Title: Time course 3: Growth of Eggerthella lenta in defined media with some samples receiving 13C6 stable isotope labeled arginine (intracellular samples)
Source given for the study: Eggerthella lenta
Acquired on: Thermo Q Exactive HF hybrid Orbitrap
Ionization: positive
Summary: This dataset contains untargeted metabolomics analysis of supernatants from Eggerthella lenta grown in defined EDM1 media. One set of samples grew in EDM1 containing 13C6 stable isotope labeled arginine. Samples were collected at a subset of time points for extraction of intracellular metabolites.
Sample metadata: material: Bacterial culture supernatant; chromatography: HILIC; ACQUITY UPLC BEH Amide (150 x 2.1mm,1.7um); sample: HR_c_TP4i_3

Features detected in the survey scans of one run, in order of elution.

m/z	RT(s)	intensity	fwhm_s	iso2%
213.207	541	9.0e4	7	-
214.978	541	8.6e4	11	-
215.081	541	7.8e4	12	-
158.021	541	5.4e4	6	-
195.123	541	5.3e4	28	-
200.074	541	4.9e4	32	-
304.894	541	4.7e4	17	-
196.153	541	7.5e4	13	-
90.977	541	5.2e4	19	-
518.319	541	3.7e4	10	-
157.084	542	6.3e4	22	-
325.044	542	5.8e4	4	-
196.187	542	5.6e4	5	-
90.055	543	5.0e5	14	-
60.045	543	3.8e5	11	-
70.065	543	2.3e5	14	-
64.016	543	9.8e4	20	-
228.233	543	3.9e4	22	-
87.092	543	3.8e5	5	-
214.109	543	3.3e5	10	-
133.106	543	3.3e5	73	-
222.166	543	1.3e5	3	-
132.105	543	6.2e4	6	-
198.177	544	2.4e5	5	-
119.086	544	5.9e4	6	-
164.930	544	5.8e4	18	-
218.153	544	5.1e4	20	-
182.191	544	3.9e4	38	-
158.020	545	5.4e4	16	-
207.154	545	5.3e4	4	-
214.057	546	6.3e4	3	-
87.092	547	3.2e5	6	-
138.996	547	5.8e4	7	-
180.990	547	5.1e4	12	-
159.027	547	4.5e4	9	-
140.962	547	4.5e4	27	-
209.946	547	3.7e4	19	-
374.046	547	1.4e5	4	-
97.040	547	3.7e4	35	-
196.181	548	1.6e5	3	-
